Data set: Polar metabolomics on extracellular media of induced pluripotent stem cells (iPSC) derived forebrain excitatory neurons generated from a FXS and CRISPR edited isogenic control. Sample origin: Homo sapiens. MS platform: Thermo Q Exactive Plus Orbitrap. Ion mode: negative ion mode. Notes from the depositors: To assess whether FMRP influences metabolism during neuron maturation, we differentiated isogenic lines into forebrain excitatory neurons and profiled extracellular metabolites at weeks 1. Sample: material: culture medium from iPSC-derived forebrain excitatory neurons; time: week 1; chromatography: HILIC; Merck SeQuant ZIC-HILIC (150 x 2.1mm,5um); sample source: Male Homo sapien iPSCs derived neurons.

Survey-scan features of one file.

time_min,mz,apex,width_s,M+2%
8.66,162.030,4.9e4,26,-
8.66,303.069,4.9e4,16,-
8.66,166.009,4.8e4,20,-
8.66,132.039,3.8e4,9,-
8.66,231.088,3.2e4,4,-
8.66,192.077,3.0e4,6,-
8.68,447.156,1.1e5,13,-
8.68,159.992,1.0e5,20,-
8.68,203.057,3.8e4,26,-
8.68,102.018,3.6e4,35,-
8.68,94.040,3.1e4,6,-
8.68,104.029,3.1e4,13,-
8.68,154.000,3.0e4,6,-
8.69,374.049,3.3e4,13,-
8.69,317.020,3.1e4,18,-
8.69,297.052,3.0e4,17,-
8.71,272.087,8.4e4,18,-
8.71,269.007,5.4e4,15,-
8.71,352.068,4.0e4,9,-
8.71,262.985,3.8e4,19,-
8.71,358.085,3.7e4,10,-
8.71,358.072,3.3e4,12,13
8.73,72.008,2.5e5,16,-
8.73,217.063,1.3e5,12,-
8.73,253.042,9.7e4,13,-
8.73,315.025,9.3e4,17,-
8.73,154.055,8.8e4,9,-
8.73,105.031,5.9e4,13,-
8.73,336.090,5.5e4,9,-
8.73,216.067,4.2e4,7,-
8.73,235.067,3.0e4,14,-
8.76,278.001,1.7e5,19,-
8.76,144.027,1.5e5,19,-
8.76,108.041,1.1e5,14,-
8.76,247.025,8.1e4,13,-
8.76,106.068,5.8e4,13,-
8.76,146.965,4.7e4,39,-
8.76,167.107,3.9e4,32,-
8.76,180.033,3.2e4,6,-
8.76,132.090,3.0e4,14,-
8.76,154.122,3.0e4,12,-
8.76,227.106,2.9e4,13,-
8.78,239.040,2.7e5,26,-
8.78,102.055,1.6e5,82,-
8.78,104.030,1.0e5,9,-
8.78,154.055,8.7e4,12,-
8.78,104.037,7.0e4,13,-
8.78,285.987,4.1e4,13,-
8.78,315.123,3.9e4,14,-
8.78,104.039,3.4e4,12,-
8.78,130.081,3.1e4,16,-
8.81,144.014,9.7e4,25,-
8.81,356.099,9.1e4,12,-
8.81,122.071,3.7e4,7,-
8.81,219.088,3.4e4,19,-
8.81,275.024,3.2e4,17,-
8.83,154.068,6.8e4,6,-
8.83,199.985,3.9e4,26,-
8.85,90.970,2.6e5,75,-
8.85,147.029,8.7e4,26,-
8.85,135.970,6.2e4,132,-
8.85,301.113,3.0e4,12,-
8.85,158.126,2.9e4,28,-
8.88,136.043,2.8e5,7,-
8.88,174.088,2.0e5,15,-
8.88,192.051,1.6e5,49,-
8.88,264.073,4.9e4,13,-
8.88,126.030,4.1e4,6,-
8.88,220.084,3.8e4,9,-
8.88,99.008,3.1e4,14,-
8.90,231.981,3.4e4,25,-
8.93,200.173,3.3e4,25,-
8.93,162.040,3.1e4,10,-
8.97,91.049,4.9e4,12,-
8.97,90.932,3.8e4,35,-
8.97,154.011,3.3e4,7,-
9.02,148.961,4.7e4,29,-
9.02,117.045,4.4e4,35,-
9.02,232.925,3.0e4,26,-
9.05,154.946,1.5e5,33,-
9.05,216.036,9.1e4,26,-
9.05,232.083,7.5e4,17,-
9.05,218.104,4.8e4,17,-
9.05,210.019,4.8e4,31,-
9.05,187.073,4.5e4,31,-
9.05,222.915,4.5e4,23,-
9.05,181.051,4.0e4,15,-
9.05,250.012,3.6e4,26,-
9.05,122.054,3.5e4,7,-
9.05,122.071,3.5e4,13,-
9.05,217.084,3.3e4,9,-
9.05,186.067,3.2e4,7,-
9.05,160.070,3.2e4,6,-
9.05,215.057,2.9e4,12,-
9.07,162.959,1.0e5,29,-
9.07,282.009,3.4e4,25,-
9.07,95.060,3.0e4,13,-
9.10,189.041,4.5e4,17,-
9.10,234.035,4.5e4,25,-
9.10,112.984,3.8e4,9,-
9.12,180.957,7.4e4,25,-
9.12,84.019,3.4e4,12,-
9.12,174.954,3.3e4,12,-
9.12,119.035,3.1e4,6,-
9.12,246.930,3.0e4,20,-
9.14,77.968,4.0e4,71,-
9.14,194.042,3.8e4,23,-
9.14,296.038,3.7e4,15,-
9.14,144.045,3.3e4,6,-
9.15,316.065,5.3e4,10,-
9.17,122.966,4.0e4,33,-
9.17,212.000,3.2e4,13,-
9.19,190.017,1.1e5,25,-
9.19,118.004,6.7e4,35,-
9.19,262.908,3.0e4,20,-
9.22,117.018,1.6e5,15,-
9.22,147.029,6.3e4,15,-
9.22,228.932,5.5e4,10,-
9.22,220.084,4.1e4,6,-
9.22,158.054,4.1e4,9,-
9.22,215.068,3.6e4,17,-
9.22,102.018,3.4e4,19,-
9.22,207.088,3.3e4,25,-
9.22,144.019,3.3e4,23,-
9.22,119.035,3.3e4,10,-
9.24,194.905,6.7e4,38,-
9.24,174.041,4.7e4,7,-
9.24,218.068,4.6e4,29,-
9.24,173.957,4.4e4,28,-
9.24,153.030,4.3e4,67,-
9.24,115.050,3.9e4,49,-
9.24,100.003,3.8e4,28,-
9.24,158.126,3.5e4,22,-
9.24,196.935,3.4e4,20,-
9.24,167.107,2.9e4,7,-
9.24,106.044,2.9e4,12,-
9.27,140.965,4.9e4,25,-
9.27,122.071,3.9e4,17,-
9.27,122.054,3.4e4,16,-
9.27,182.056,3.0e4,16,-
9.29,156.942,8.4e4,31,-
9.29,76.990,3.4e4,31,-
9.31,84.019,4.0e4,12,-
9.31,185.154,3.8e4,67,-
9.31,240.871,3.5e4,35,-
9.31,95.060,3.3e4,22,-
9.34,198.078,2.7e5,38,-
9.34,278.013,1.4e5,9,-
9.34,392.132,1.2e5,13,-
9.34,158.035,1.1e5,38,-
9.34,178.061,1.0e5,17,-
9.34,142.040,9.9e4,46,-
9.34,243.100,8.2e4,28,-
9.34,172.051,7.8e4,20,-
9.34,240.089,6.4e4,8,-
9.34,177.041,6.2e4,46,-
9.34,135.019,6.1e4,36,-
9.34,269.116,5.3e4,8,-
9.34,215.093,5.3e4,38,-
9.34,164.065,5.0e4,32,-
9.34,115.029,4.9e4,10,-
9.34,212.057,4.9e4,55,-
9.34,180.077,4.8e4,28,-
9.34,187.098,4.2e4,33,-
9.34,141.030,4.1e4,6,-
9.34,119.043,3.9e4,20,-
9.34,250.085,3.8e4,3,-
9.34,141.066,3.7e4,16,-
9.34,214.109,3.6e4,10,-
9.34,260.999,3.4e4,12,-
9.34,164.057,3.2e4,6,-
9.36,370.087,9.8e4,9,-
9.36,115.014,4.7e4,25,-
9.36,149.054,4.2e4,38,-
9.36,123.030,4.1e4,26,-
9.36,168.975,3.2e4,7,-
9.39,219.088,4.6e4,32,-
9.39,406.903,3.7e4,9,11
9.39,215.068,3.4e4,12,-
9.39,131.043,3.4e4,6,-
9.39,123.038,3.3e4,6,-
9.41,112.984,3.1e4,16,-
9.42,239.016,2.6e5,12,-
9.44,321.094,9.0e4,10,-
9.44,247.031,8.3e4,10,-
9.44,120.011,4.1e4,7,-
9.44,256.031,3.3e4,6,-
9.44,91.039,3.2e4,7,-
9.46,193.024,2.2e5,17,-
9.46,455.042,4.3e4,10,-
9.46,118.965,3.3e4,10,-
9.48,71.012,2.7e5,10,-
9.48,94.003,1.2e5,10,-
9.48,193.021,1.0e5,23,-
9.48,79.029,5.5e4,44,-
9.48,201.089,5.0e4,33,-
9.48,190.062,4.7e4,28,-
9.48,172.070,4.6e4,36,-
9.48,97.003,4.2e4,9,-
9.48,160.070,4.1e4,29,-
